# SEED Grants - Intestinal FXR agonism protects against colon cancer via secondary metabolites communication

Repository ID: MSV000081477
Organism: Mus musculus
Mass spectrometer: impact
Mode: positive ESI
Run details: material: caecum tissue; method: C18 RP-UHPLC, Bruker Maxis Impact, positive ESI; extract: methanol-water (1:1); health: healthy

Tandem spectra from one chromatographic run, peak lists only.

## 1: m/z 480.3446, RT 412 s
# +++ (> 20 %)
104.1077, 124.9997, 181.0268, 184.0719, 196.1129, 240.0989, 480.3479
# ++ (5–20 %)
86.0948, 88.0523, 97.0658, 107.0884, 121.0997, 125.0233, 128.0577, 135.0773, 149.1361, 165.0862, 177.1257, 182.1005, 187.1476, 191.1054, 192.8968, 198.0066, 201.1679, 210.1600, 220.1150, 258.9459, 261.1500, 292.1702, 304.8152, 310.8411, 310.9010, 396.7929, 429.2672, 433.7609, 468.2315

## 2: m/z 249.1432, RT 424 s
# +++ (> 20 %)
196.1114
# ++ (5–20 %)
197.1147, 210.1270
# + (≤ 5 %)
146.0594, 177.0771

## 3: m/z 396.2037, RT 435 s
# +++ (> 20 %)
130.9998, 158.9956, 163.0261, 167.0368, 169.0514, 173.0107, 174.9897, 177.0033, 185.0108, 187.0277, 189.0057, 191.0196, 201.0427, 203.0245, 215.0575, 217.0503, 271.0807, 284.0918, 286.0854, 351.1638, 371.1896, 373.1904
# ++ (5–20 %)
140.9866, 145.0144, 149.0094, 156.9782, 191.0008, 205.0158, 216.0613, 229.0710, 273.0810, 298.1074, 299.1136, 353.1731, 372.1872, 391.1989

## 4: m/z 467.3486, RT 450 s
# +++ (> 20 %)
311.2920, 368.3538, 369.3528, 465.3291, 467.3504
# ++ (5–20 %)
102.0903, 182.0937, 189.1647, 312.2966, 328.3204
# + (≤ 5 %)
173.1278, 175.1446, 176.0599, 177.1645, 243.2146, 287.1106, 409.3516

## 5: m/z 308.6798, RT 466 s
# +++ (> 20 %)
196.1115, 210.1278, 265.1335
# ++ (5–20 %)
194.0977, 197.1158, 211.1293, 266.1367
# + (≤ 5 %)
195.1032, 249.1039, 264.1255, 277.0958

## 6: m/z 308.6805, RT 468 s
# +++ (> 20 %)
196.1122, 210.1279, 265.1330
# ++ (5–20 %)
194.0987, 196.1454, 197.1147, 211.1306, 250.1157, 264.1257, 266.1369
# + (≤ 5 %)
195.1095, 218.8679, 263.1153, 277.0985

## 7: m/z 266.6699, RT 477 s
# +++ (> 20 %)
196.1120, 224.0930, 239.1170
# ++ (5–20 %)
170.0953, 181.0870, 182.0953, 197.1144, 212.1309, 223.0866, 225.0992
# + (≤ 5 %)
183.1020

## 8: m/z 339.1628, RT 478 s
# +++ (> 20 %)
116.9857, 131.0014, 140.9839, 142.9978, 149.0108, 151.0041, 153.9923, 154.9983, 156.9811, 157.0165, 159.0099, 160.9891, 163.0055, 165.0190, 168.9918, 169.0159, 170.9931, 171.0305, 172.9903, 174.9897, 176.9853, 181.0161, 182.9910, 185.0090, 187.0025, 189.0057, 190.9998, 199.0008, 199.0285, 202.9981, 203.0186, 215.0211, 337.2038
# ++ (5–20 %)
144.9956, 167.0364, 173.9890

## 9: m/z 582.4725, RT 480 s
# +++ (> 20 %)
210.1281, 311.2946, 368.3521, 369.3593
# ++ (5–20 %)
102.0932, 123.1173, 196.1119, 561.2944, 582.4763
# + (≤ 5 %)
211.1229, 312.2953, 370.3570, 545.2802

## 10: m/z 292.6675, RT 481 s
# +++ (> 20 %)
196.1129, 197.1144, 210.1265
# ++ (5–20 %)
169.0877, 170.0945, 181.0876, 209.1233, 211.1340, 254.9114, 255.1070, 263.1189, 264.1255, 275.1138
# + (≤ 5 %)
114.0312, 160.9093, 171.0332, 177.0023, 190.9092, 198.1239, 198.8414, 233.1068

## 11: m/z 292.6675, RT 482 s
# +++ (> 20 %)
196.1113, 210.1273
# ++ (5–20 %)
197.1161, 211.1269, 264.1232

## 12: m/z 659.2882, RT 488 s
# +++ (> 20 %)
659.2880
# ++ (5–20 %)
335.2538, 347.2575
# + (≤ 5 %)
138.0544, 140.0687, 174.0249, 184.9767, 189.1550, 205.0350, 210.1169, 211.1052, 231.2050, 235.1299, 250.0868, 250.2297, 257.2243, 268.1377, 336.1396, 336.2731, 345.2040, 347.1064, 363.1987, 371.7787, 391.1692, 391.3440, 396.2500, 401.7608, 411.2403, 411.3601, 421.1460, 441.1978, 483.1844, 583.2513, 584.2610, 621.3821, 657.4213

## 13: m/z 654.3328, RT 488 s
# +++ (> 20 %)
335.2600, 525.1826, 581.2462, 637.3069
# ++ (5–20 %)
95.0835, 123.1197, 163.1548, 189.1629, 198.1425, 205.0305, 210.0933, 230.0511, 249.1466, 259.2100, 300.9149, 330.2065, 337.0224, 337.2599, 338.0452, 345.2012, 349.2109, 362.1752, 371.2540, 383.3816, 383.9669, 393.0938, 393.3407, 414.3877, 440.2295, 526.1848, 581.1614, 582.2536, 583.2487, 588.8463, 636.8477, 638.3118

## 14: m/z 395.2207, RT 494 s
# +++ (> 20 %)
134.9942, 145.0135, 148.9621, 158.9967, 167.0343, 170.9948, 173.0098, 174.9909, 177.0051, 185.0096, 189.0062, 191.0018, 191.0217, 199.0252, 203.0208, 367.1982
# ++ (5–20 %)
116.9810, 130.9986, 147.1174, 150.9532, 153.0189, 156.9847, 160.9940, 163.0271, 172.9914, 184.9893, 187.0040, 187.0242, 190.0106, 195.0620, 205.0207, 213.0396, 217.0410, 219.0343, 311.1407, 311.2709

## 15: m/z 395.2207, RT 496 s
# +++ (> 20 %)
116.9866, 131.0000, 156.9798, 158.9943, 170.9960, 173.0096, 174.9904, 176.9830, 177.0065, 179.0038, 185.0103, 189.0088
# ++ (5–20 %)
118.9815, 132.9944, 134.9919, 140.9842, 142.9983, 144.9936, 145.0146, 148.9655, 163.0239, 167.0451, 181.0531, 185.0473, 186.9865, 191.0007, 199.0309, 201.0495, 203.0231, 205.0148, 231.0594, 313.1598, 327.1615, 347.1814, 349.1847, 367.1969

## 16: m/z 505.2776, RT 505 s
# +++ (> 20 %)
196.1120, 210.1283, 211.1311
# ++ (5–20 %)
209.1208, 495.2648, 496.2644

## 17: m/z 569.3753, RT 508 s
# +++ (> 20 %)
196.1124, 210.1283, 569.3753
# ++ (5–20 %)
197.1135, 211.1292

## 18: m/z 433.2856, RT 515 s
# +++ (> 20 %)
151.0757, 188.1077, 203.1188, 216.1377, 217.1377, 231.1497, 375.2081, 377.2245, 416.2649, 433.2889
# ++ (5–20 %)
152.0739, 173.0812, 187.0985, 188.1335, 189.1134, 191.1073, 202.1242, 214.1257, 215.1295, 258.1849, 317.1710, 333.1605, 333.2038, 347.1848, 349.1914, 361.1880, 362.2033, 372.1908, 376.2086, 378.2310, 388.2253, 390.2387, 401.2398, 403.2384, 404.2474, 417.2654

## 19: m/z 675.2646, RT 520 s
# +++ (> 20 %)
407.1430, 675.2632
# ++ (5–20 %)
408.1452, 655.2883
# + (≤ 5 %)
147.1106, 182.1001, 191.1061, 201.1603, 204.0900, 209.0154, 239.0956, 240.1847, 256.9148, 278.1869, 308.8082, 311.8329, 335.8305, 371.9427, 378.1362, 398.3330, 407.2191, 439.1559, 441.6992, 468.0215, 469.3150, 541.6351, 599.2339, 603.4205, 628.6411, 656.2890, 673.4587

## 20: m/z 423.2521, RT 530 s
# +++ (> 20 %)
130.9986, 148.9622, 149.0117, 155.0350, 158.9932, 173.0101, 174.9903, 176.9849, 177.0057, 181.0515, 187.0281, 189.0053, 191.0016, 203.0207, 227.0541, 395.2339
# ++ (5–20 %)
116.9826, 140.9828, 143.0008, 145.0177, 153.0189, 157.0154, 159.0144, 160.9954, 162.9982, 167.0365, 169.0175, 171.0026, 175.9957, 185.0099, 186.9862, 199.0240, 205.1256, 341.1979, 359.2085, 377.2198

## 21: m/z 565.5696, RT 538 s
# +++ (> 20 %)
282.2817, 310.3122, 311.3138
# ++ (5–20 %)
136.0758, 201.1262, 224.0359, 240.0262, 281.2929, 283.2879, 284.2936, 293.8872, 296.1310, 299.3014, 309.3282, 327.3374, 328.3426, 367.2769, 421.2625, 424.7109, 460.3425, 565.5736
# + (≤ 5 %)
125.0958, 133.9724, 142.9360, 216.1070, 234.1030, 271.0296, 279.2810, 282.2307, 300.3047, 312.3140, 403.3644, 412.0672, 427.2278, 563.3927, 563.5850

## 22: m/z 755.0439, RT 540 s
# +++ (> 20 %)
162.9055, 210.1268, 227.0218, 285.8172, 300.8809, 331.2069, 372.2394, 389.2911, 400.7624, 428.1707, 429.3011, 435.3591, 437.2917, 447.2946, 461.3445, 503.3161, 505.3344, 506.3449, 563.3856, 621.4288, 622.4383, 641.4504, 643.0958, 679.4673, 681.4607, 737.4988
# ++ (5–20 %)
157.1215, 220.1101, 314.1988, 353.2295, 383.2539, 467.7352, 537.3439, 564.3860, 578.5516, 753.5347

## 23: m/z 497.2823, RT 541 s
# +++ (> 20 %)
210.1271, 497.2768
# ++ (5–20 %)
209.1180, 211.1323, 212.2397, 495.2646, 495.3008
# + (≤ 5 %)
212.1355

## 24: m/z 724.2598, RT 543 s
# +++ (> 20 %)
683.2350, 684.2347, 685.2325
# ++ (5–20 %)
101.0710, 686.2291
# + (≤ 5 %)
667.1967

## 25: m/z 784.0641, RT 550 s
# +++ (> 20 %)
116.0778, 117.0937, 118.0947, 175.1288, 210.1304, 233.1747, 252.0053, 284.8113, 331.2102, 389.2462, 412.9066, 447.2935, 505.3365, 561.3528, 563.3813, 564.3842, 621.4376, 679.4545, 679.5109, 680.4669, 735.4944, 738.5014
# ++ (5–20 %)
133.0885, 140.0663, 153.0660, 185.1150, 188.0374, 297.8785, 313.2088, 329.2147, 373.2687, 476.3282, 492.0847, 524.5067, 698.7772, 737.5087

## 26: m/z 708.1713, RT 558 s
# +++ (> 20 %)
708.1685
# ++ (5–20 %)
126.0257, 139.0488, 175.1249, 177.9654, 180.0938, 184.0777, 210.1257, 223.0642, 258.1580, 261.9817, 275.2509, 282.9656, 283.0454, 284.8280, 301.0650, 302.0576, 347.1907, 356.0681, 357.0725, 361.0213, 368.7874, 373.2775, 390.2637, 427.3122, 448.1098, 481.2793, 496.8317, 498.0038, 521.7298, 536.4663, 604.0942, 611.3947, 699.4764, 705.4382, 706.0689

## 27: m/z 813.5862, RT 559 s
# +++ (> 20 %)
87.0471, 95.0893, 115.0782, 117.0924, 157.1198, 175.1325, 233.1784, 244.1678, 313.2125, 389.2505, 447.3002, 505.3300, 561.3707, 563.3837, 619.4135, 621.4180, 677.4438, 679.4670, 680.4815, 714.9899, 737.5206, 738.5109, 795.5440
# ++ (5–20 %)
176.1351, 266.0557, 331.2071, 407.2920, 448.3037, 473.2690, 487.3261, 539.2690, 563.4460, 582.6957, 622.4282, 671.1354, 759.0073

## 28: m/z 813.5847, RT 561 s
# +++ (> 20 %)
97.0631, 115.0786, 117.0911, 118.0946, 175.1325, 233.1738, 234.1795, 252.1027, 322.1330, 331.2157, 371.2486, 389.2573, 415.9366, 447.2952, 503.3254, 505.3394, 506.3356, 538.3805, 563.3883, 564.3788, 566.4244, 621.4183, 677.4479, 679.4613, 731.2874, 737.4990, 795.5544
# ++ (5–20 %)
194.1018, 204.0953, 206.1405, 243.0169, 273.2044, 446.2894, 525.8616, 681.4803, 692.1386

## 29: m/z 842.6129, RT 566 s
# +++ (> 20 %)
117.0888, 157.1229, 175.1328, 176.1349, 197.1122, 233.1734, 291.2169, 389.2508, 505.3341, 563.3834, 621.4181, 795.5381
# ++ (5–20 %)
99.0807, 102.0965, 108.0848, 166.1264, 215.1482, 224.1704, 255.1551, 313.1940, 331.2095, 416.2710, 425.3067, 429.2893, 447.3053, 449.3022, 487.3244, 503.3130, 564.3883, 603.3956, 679.5312, 737.5266, 796.5479, 815.5671, 840.0808, 840.5794

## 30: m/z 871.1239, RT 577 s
# +++ (> 20 %)
87.0459, 99.0797, 115.0772, 117.0918, 157.1217, 175.1323, 231.1594, 233.1763, 313.1982, 389.2505, 396.9282, 443.3145, 447.2956, 448.2928, 487.3228, 495.2642, 505.3321, 563.3754, 564.3828, 621.4156, 679.4582, 737.5026, 795.5353, 796.5447, 853.5807, 854.5833
# ++ (5–20 %)
291.2109, 302.2101, 349.2678, 367.2658, 390.2531, 496.2704, 562.4805, 680.4769, 854.8389, 871.1278

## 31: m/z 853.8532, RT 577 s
# +++ (> 20 %)
115.0741, 117.0917, 175.1335, 186.1242, 215.1468, 233.1753, 244.1605, 255.1528, 380.2471, 409.2648, 409.7713, 435.2907, 447.2928, 454.9741, 467.3068, 473.9908, 496.3261, 505.3398, 513.0084, 525.3555, 525.8539, 532.3632, 554.3698, 563.3765, 571.0571, 590.0720, 621.4205, 641.4292, 670.4518, 679.4593, 680.4596, 699.9776, 728.4858, 728.9973, 737.5005, 795.5436

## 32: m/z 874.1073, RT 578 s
# +++ (> 20 %)
874.1050
# ++ (5–20 %)
117.0899, 175.1319, 233.1771, 291.2187, 357.1384, 389.2542, 447.2923, 448.2944, 505.3371, 506.3381, 563.3860, 564.3747, 621.4196, 622.4276, 677.4460, 679.4575, 737.5093, 738.5294, 795.5458, 796.5421, 854.5896, 854.8392
# + (≤ 5 %)
159.1396, 186.1228, 195.1472, 215.1398, 322.2097, 443.3140, 555.6495, 662.4501, 670.4838, 680.4685, 807.9086, 853.5986, 855.5820

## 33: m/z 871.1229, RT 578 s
# +++ (> 20 %)
108.0852, 117.0896, 157.1210, 175.1326, 186.1268, 233.1741, 291.2174, 387.2364, 389.2468, 447.2954, 448.3042, 505.3368, 506.3427, 561.3656, 563.3748, 564.3810, 621.4181, 622.4257, 677.4503, 679.4566, 737.4963, 738.5152, 795.5518, 796.5547, 853.5900, 854.5920
# ++ (5–20 %)
99.0819, 331.2027, 371.2360, 486.3363, 503.3136, 582.7067, 676.8738, 680.4547, 793.5225, 854.8578

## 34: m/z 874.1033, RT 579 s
# +++ (> 20 %)
874.1043
# ++ (5–20 %)
117.0921, 175.1322, 186.1267, 233.1740, 234.1790, 389.2588, 438.2948, 447.2917, 505.3350, 563.3838, 564.3865, 612.9137, 621.4200, 622.4266, 679.4535, 737.5049, 738.5061, 795.5394, 853.5851
# + (≤ 5 %)
115.0754, 185.1172, 313.1952, 332.2210, 408.2607, 477.3291, 487.3313, 561.3574, 591.3843, 728.4979, 736.4955, 779.5242, 854.5667, 854.8493, 855.0917, 871.6042

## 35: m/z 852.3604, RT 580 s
# +++ (> 20 %)
115.0775, 117.0912, 157.1229, 175.1324, 186.1242, 215.1445, 233.1759, 291.2145, 313.1998, 371.2439, 389.2534, 409.2672, 447.2940, 467.3071, 505.3359, 512.6821, 525.3574, 532.0165, 554.8767, 563.3762, 583.3853, 584.3970, 612.4213, 612.9119, 621.4208, 641.4273, 670.4536, 679.4637, 699.4766, 729.0000, 737.5079, 757.5270, 787.0440, 795.5567, 796.5490, 844.5810

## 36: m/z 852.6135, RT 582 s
# +++ (> 20 %)
115.0770, 117.0894, 157.1215, 175.1319, 186.1248, 233.1744, 331.2156, 380.2427, 389.2545, 409.2670, 429.2809, 447.2926, 467.3107, 473.9846, 487.3269, 493.3226, 496.3400, 505.3397, 525.3458, 525.8480, 532.0168, 554.3684, 554.8735, 563.3792, 583.3999, 612.4144, 621.4204, 641.4360, 670.4642, 670.9586, 679.4611, 699.4763, 728.4886, 737.5001, 795.5391, 796.5520

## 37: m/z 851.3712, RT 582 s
# +++ (> 20 %)
115.0759, 117.0912, 157.1230, 175.1333, 186.1236, 233.1756, 291.2156, 371.2390, 389.2510, 415.9426, 438.2937, 447.2998, 467.3091, 473.9798, 496.8292, 505.3409, 506.3395, 525.3528, 532.3571, 554.3752, 563.3797, 583.3978, 583.8954, 612.4143, 621.4230, 641.4334, 670.4595, 670.9540, 679.4537, 699.4783, 699.9777, 728.4946, 737.4978, 757.5154, 787.0362, 795.5456

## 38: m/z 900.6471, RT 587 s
# +++ (> 20 %)
117.0907, 175.1319, 233.1741, 291.2172, 331.2081, 389.2528, 429.2816, 447.2932, 448.2955, 505.3381, 563.3726, 564.3834, 564.4908, 565.5044, 621.4177, 679.4586, 737.5050, 795.5352, 853.5898, 854.5952
# ++ (5–20 %)
99.0796, 108.0847, 177.1171, 215.1409, 234.1810, 313.1982, 506.3268, 619.4086, 622.4274, 641.4414, 670.4597, 678.4534, 680.4604, 735.4907, 738.5143, 855.0876

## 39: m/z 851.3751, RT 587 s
# +++ (> 20 %)
115.0759, 117.0904, 157.1233, 175.1334, 186.1245, 215.1454, 233.1756, 291.2159, 380.2465, 389.2512, 409.2694, 447.2920, 467.3092, 467.8095, 493.3299, 496.3328, 505.3331, 506.3399, 525.3544, 554.3727, 563.3741, 583.3991, 612.4180, 621.4187, 641.4365, 670.4567, 670.9607, 679.4615, 699.4733, 737.5041, 786.5316, 795.5481
# ++ (5–20 %)
438.2879, 554.8768, 641.9409, 699.9696

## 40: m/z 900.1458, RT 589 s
# +++ (> 20 %)
97.0623, 108.0850, 115.0776, 117.0890, 157.1193, 175.1319, 186.1229, 215.1510, 233.1695, 291.2137, 309.2350, 313.1990, 331.2074, 389.2525, 429.2796, 447.2926, 505.3358, 506.3432, 525.3536, 561.3595, 563.3744, 564.3747, 564.4908, 565.4917, 621.4159, 622.4265, 679.4605, 737.4986, 738.5075, 795.5455, 853.5794, 855.0885, 855.3330, 856.1025, 900.1401
# ++ (5–20 %)
465.3339
